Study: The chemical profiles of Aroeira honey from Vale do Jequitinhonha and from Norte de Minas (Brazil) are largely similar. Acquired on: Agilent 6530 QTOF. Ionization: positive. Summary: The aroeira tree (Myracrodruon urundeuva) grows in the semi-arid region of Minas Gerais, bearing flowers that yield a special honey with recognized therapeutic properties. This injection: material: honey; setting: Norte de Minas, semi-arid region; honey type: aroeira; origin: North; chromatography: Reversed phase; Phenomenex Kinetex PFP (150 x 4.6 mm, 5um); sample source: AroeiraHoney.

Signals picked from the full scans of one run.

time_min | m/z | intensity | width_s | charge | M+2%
2.40 | 145.010 | 5.9e3 | 3 | - | -
2.40 | 440.175 | 5.6e3 | 5 | - | -
2.40 | 234.990 | 5.6e3 | 4 | - | -
2.40 | 250.092 | 5.7e4 | 3 | 1 | -
2.40 | 232.082 | 1.7e4 | 3 | - | -
2.40 | 250.128 | 1.3e4 | 5 | 1 | -
2.40 | 130.050 | 9.8e3 | 3 | - | -
2.40 | 452.176 | 9.2e3 | 3 | 1 | -
2.40 | 204.087 | 6.5e3 | 10 | - | -
2.41 | 203.053 | 2.3e5 | 4 | 1 | 2
2.41 | 362.098 | 1.6e5 | 3 | 2 | -
2.41 | 533.155 | 3.7e4 | 2 | 2 | -
2.41 | 281.071 | 3.7e4 | 7 | 2 | -
2.41 | 259.093 | 2.5e4 | 4 | - | -
2.41 | 443.124 | 2.4e4 | 2 | 2 | -
2.41 | 370.087 | 1.9e4 | 2 | 2 | -
2.41 | 354.109 | 1.9e4 | 2 | 2 | -
2.41 | 371.100 | 1.4e4 | 2 | - | -
2.41 | 277.104 | 1.2e4 | 4 | - | -
2.41 | 614.182 | 7.8e3 | 2 | 2 | -
2.41 | 277.001 | 7.3e3 | 3 | - | -
2.41 | 541.148 | 7.2e3 | 2 | 2 | -
2.41 | 709.200 | 6.1e3 | 2 | 1 | -
2.42 | 270.065 | 7.5e3 | 3 | - | -
2.42 | 211.071 | 5.7e3 | 2 | - | -
2.44 | 191.039 | 2.4e4 | 7 | 2 | -
2.45 | 543.132 | 1.0e4 | 6 | - | -
2.45 | 188.092 | 6.8e3 | 5 | 1 | -
2.45 | 182.034 | 5.8e3 | 8 | - | -
2.45 | 104.107 | 4.1e5 | 3 | 1 | -
2.45 | 248.113 | 3.2e4 | 8 | 1 | -
2.45 | 272.067 | 1.9e4 | 5 | 2 | -
2.45 | 329.084 | 7.7e3 | 6 | 1 | -
2.45 | 491.137 | 6.4e3 | 10 | - | -
2.46 | 347.096 | 2.2e5 | 4 | 1 | 3
2.46 | 509.148 | 1.3e5 | 5 | 1 | 5
2.46 | 363.070 | 3.0e4 | 4 | - | -
2.46 | 266.123 | 1.7e4 | 8 | 1 | -
2.46 | 525.123 | 1.6e4 | 5 | 1 | -
2.46 | 504.193 | 1.6e4 | 9 | - | -
2.46 | 353.092 | 1.2e4 | 5 | 2 | -
2.47 | 473.127 | 2.0e4 | 4 | 1 | 7
2.47 | 325.114 | 1.3e4 | 10 | - | -
2.47 | 193.050 | 8.4e3 | 7 | 1 | -
2.47 | 468.171 | 7.4e3 | 9 | - | -
2.47 | 110.975 | 6.6e3 | 8 | - | -
2.47 | 635.180 | 6.3e3 | 7 | - | -
2.48 | 229.071 | 8.7e3 | 6 | - | -
2.48 | 170.997 | 5.9e3 | 5 | - | -
2.48 | 163.039 | 5.7e3 | 8 | - | -
2.49 | 145.050 | 5.0e4 | 10 | 1 | 11
2.49 | 115.039 | 1.5e4 | 10 | 1 | -
2.49 | 181.049 | 1.4e4 | 5 | 1 | -
2.49 | 111.044 | 1.1e4 | 7 | 1 | -
2.49 | 223.060 | 1.0e4 | 6 | 1 | -
2.49 | 151.039 | 1.0e4 | 6 | 1 | -
2.49 | 211.060 | 1.0e4 | 5 | 1 | -
2.49 | 139.039 | 8.3e3 | 5 | 1 | -
2.49 | 165.055 | 7.9e3 | 6 | - | -
2.50 | 127.039 | 1.4e5 | 9 | 1 | -
2.50 | 433.135 | 1.2e5 | 4 | 1 | 6
2.50 | 109.029 | 6.5e4 | 7 | 1 | -
2.50 | 264.108 | 4.1e4 | 5 | 1 | -
2.50 | 253.071 | 3.9e4 | 5 | 1 | -
2.50 | 271.082 | 3.9e4 | 7 | - | -
2.50 | 289.092 | 2.9e4 | 8 | 1 | -
2.50 | 595.187 | 2.1e4 | 5 | 1 | 10
2.50 | 241.071 | 2.0e4 | 7 | 1 | -
2.50 | 235.061 | 1.2e4 | 5 | 1 | -
2.50 | 397.113 | 1.2e4 | 5 | 1 | -
2.50 | 246.098 | 1.1e4 | 6 | - | -
2.50 | 223.061 | 9.8e3 | 7 | 1 | -
2.50 | 199.060 | 9.0e3 | 9 | - | -
2.50 | 207.066 | 8.7e3 | 5 | 1 | -
2.50 | 163.060 | 8.2e3 | 10 | - | -
2.50 | 567.191 | 8.1e3 | 4 | 1 | -
2.50 | 282.119 | 7.8e3 | 6 | - | -
2.50 | 403.124 | 7.5e3 | 5 | 1 | -
2.50 | 177.055 | 7.0e3 | 5 | 1 | -
2.50 | 379.104 | 7.0e3 | 4 | 1 | -
2.50 | 169.050 | 6.7e3 | 7 | 1 | -
2.50 | 135.044 | 6.6e3 | 7 | 1 | -
2.50 | 149.060 | 6.6e3 | 6 | - | -
2.50 | 225.077 | 6.0e3 | 6 | 1 | -
2.50 | 559.166 | 5.6e3 | 5 | 1 | -
2.51 | 415.124 | 4.5e4 | 4 | 1 | 6
2.51 | 577.177 | 3.5e4 | 4 | 1 | 8
2.51 | 451.145 | 2.0e4 | 5 | 1 | 7
2.51 | 123.044 | 1.2e4 | 6 | 1 | -
2.51 | 739.229 | 1.2e4 | 5 | 1 | 14
2.51 | 757.240 | 6.7e3 | 5 | 1 | -
2.51 | 189.054 | 6.1e3 | 4 | - | -
2.51 | 729.245 | 6.0e3 | 4 | 1 | -
2.52 | 707.222 | 1.5e4 | 4 | 1 | -
2.53 | 276.108 | 7.7e3 | 4 | - | -
2.54 | 146.081 | 3.0e5 | 4 | 1 | 1
2.54 | 671.201 | 4.4e4 | 9 | 1 | 8
2.54 | 128.071 | 2.9e4 | 7 | 1 | -
2.54 | 995.307 | 8.3e3 | 5 | 1 | -
2.54 | 101.079 | 8.3e3 | 4 | - | -
2.54 | 162.113 | 6.3e3 | 4 | - | -
2.55 | 149.024 | 1.5e4 | 5 | 1 | -
2.56 | 833.253 | 1.3e4 | 6 | 1 | 18
2.56 | 922.011 | 6.1e3 | 5 | 1 | -
2.56 | 381.080 | 8.9e4 | 13 | 1 | 9
2.56 | 292.086 | 1.9e4 | 3 | 1 | -
2.56 | 328.107 | 1.8e4 | 3 | - | -
2.56 | 307.103 | 6.2e3 | 9 | - | -
2.56 | 374.166 | 6.2e3 | 5 | - | -
2.57 | 365.107 | 1.1e6 | 18 | 1 | 3
2.57 | 278.124 | 2.9e4 | 4 | - | -
2.57 | 244.065 | 1.1e4 | 3 | - | -
2.57 | 851.264 | 1.0e4 | 6 | 1 | 19
2.57 | 310.097 | 9.1e3 | 4 | - | -
2.57 | 337.111 | 8.1e3 | 3 | - | -
2.58 | 258.110 | 3.0e4 | 3 | 1 | -
2.58 | 280.105 | 1.6e4 | 3 | - | -
2.58 | 298.115 | 9.8e3 | 3 | - | -
2.58 | 128.107 | 7.2e3 | 3 | - | -
2.58 | 180.086 | 6.2e3 | 8 | - | -
2.59 | 160.097 | 4.5e4 | 3 | 1 | -
2.59 | 416.164 | 7.0e3 | 4 | - | -
2.59 | 277.090 | 6.6e3 | 7 | - | -
2.60 | 695.207 | 1.1e4 | 9 | 2 | -
2.60 | 114.092 | 1.0e4 | 4 | - | -
2.60 | 614.182 | 8.7e3 | 11 | - | -
2.60 | 857.260 | 6.2e3 | 9 | 2 | -
2.61 | 451.112 | 7.3e3 | 10 | 2 | -
2.61 | 118.087 | 8.6e5 | 4 | 1 | -
2.61 | 776.234 | 1.5e4 | 8 | 2 | -
2.61 | 235.165 | 1.3e4 | 3 | - | -
2.61 | 1028.317 | 6.6e3 | 5 | 2 | -
2.62 | 524.150 | 2.2e4 | 10 | 2 | -
2.62 | 458.187 | 2.2e4 | 4 | 1 | 6
2.62 | 257.147 | 1.2e4 | 2 | 1 | -
2.63 | 527.159 | 2.9e5 | 9 | 1 | 5
2.63 | 116.071 | 2.5e5 | 4 | 1 | -
2.63 | 620.240 | 7.0e4 | 3 | 1 | 7
2.63 | 140.068 | 6.4e4 | 4 | 1 | -
2.63 | 482.184 | 3.6e4 | 4 | 1 | 5
2.63 | 543.132 | 1.8e4 | 10 | 1 | 14
2.63 | 782.291 | 6.9e3 | 3 | 1 | 15
2.66 | 689.211 | 3.1e4 | 11 | 1 | -
2.66 | 258.104 | 1.8e4 | 4 | - | -
2.66 | 370.084 | 6.4e3 | 14 | 1 | -
2.66 | 739.159 | 6.1e3 | 15 | - | -
2.67 | 288.108 | 2.4e4 | 4 | - | -
2.67 | 439.141 | 5.7e3 | 4 | - | -
2.67 | 443.123 | 3.8e4 | 11 | 2 | -
2.67 | 349.111 | 9.2e3 | 4 | - | -
2.67 | 248.113 | 7.1e3 | 4 | - | -
2.67 | 397.042 | 5.9e3 | 13 | - | -
2.68 | 396.187 | 1.6e4 | 5 | 1 | -
2.68 | 540.229 | 1.5e4 | 6 | 1 | 8
2.68 | 353.092 | 1.3e4 | 13 | 2 | -
2.68 | 234.133 | 9.3e3 | 4 | - | -
2.68 | 335.095 | 8.0e3 | 9 | - | -
2.68 | 497.147 | 6.0e3 | 4 | 1 | 27
2.68 | 200.128 | 5.8e3 | 9 | - | -
2.69 | 360.165 | 8.1e4 | 10 | 1 | 9
2.69 | 378.176 | 7.7e4 | 5 | 1 | 7
2.69 | 160.097 | 4.9e4 | 5 | 1 | -
2.69 | 522.217 | 2.2e4 | 5 | 1 | -
2.69 | 168.066 | 1.2e4 | 3 | - | -
2.69 | 188.091 | 1.0e4 | 3 | - | -
2.69 | 605.176 | 8.3e3 | 10 | 1 | -
2.69 | 277.001 | 5.6e3 | 17 | 1 | -
2.70 | 321.116 | 4.9e4 | 12 | 1 | -
2.70 | 272.066 | 2.3e4 | 12 | 2 | -
2.70 | 559.096 | 8.0e3 | 8 | 1 | -
2.70 | 525.150 | 7.7e3 | 8 | 1 | -
2.70 | 452.177 | 5.7e3 | 4 | - | -
2.71 | 260.114 | 1.0e6 | 9 | 1 | -
2.71 | 138.055 | 4.9e5 | 3 | 1 | -
2.71 | 278.124 | 3.8e5 | 8 | 1 | 2
2.71 | 128.071 | 4.9e4 | 8 | 1 | -
2.71 | 232.118 | 4.5e4 | 8 | 1 | -
2.71 | 214.107 | 3.1e4 | 8 | - | -
2.71 | 160.037 | 1.4e4 | 3 | - | -
2.71 | 541.173 | 1.3e4 | 22 | 1 | -
2.71 | 340.104 | 7.8e3 | 3 | 2 | -
2.72 | 242.103 | 5.5e4 | 9 | 1 | -
2.72 | 300.106 | 2.6e4 | 6 | 1 | -
2.72 | 270.098 | 7.7e3 | 14 | - | -
2.72 | 263.061 | 7.0e3 | 18 | 2 | -
2.72 | 182.034 | 6.9e3 | 21 | - | -
2.73 | 191.039 | 1.5e4 | 17 | 2 | -
2.73 | 707.221 | 1.2e4 | 5 | 1 | -
2.73 | 170.996 | 7.8e3 | 23 | - | -
2.73 | 258.111 | 7.4e3 | 6 | - | -
2.73 | 186.969 | 6.8e3 | 22 | - | -
2.74 | 200.045 | 7.0e3 | 15 | 2 | -
2.74 | 158.996 | 6.4e3 | 23 | - | -
2.75 | 110.975 | 1.1e4 | 32 | - | -
2.80 | 286.092 | 6.0e3 | 16 | - | -
2.81 | 292.140 | 2.7e4 | 9 | 1 | -
2.81 | 139.039 | 6.0e3 | 6 | - | -
2.82 | 233.063 | 3.9e4 | 6 | 1 | -
2.82 | 440.177 | 2.5e4 | 13 | 1 | 7
2.82 | 111.044 | 1.3e4 | 7 | - | -
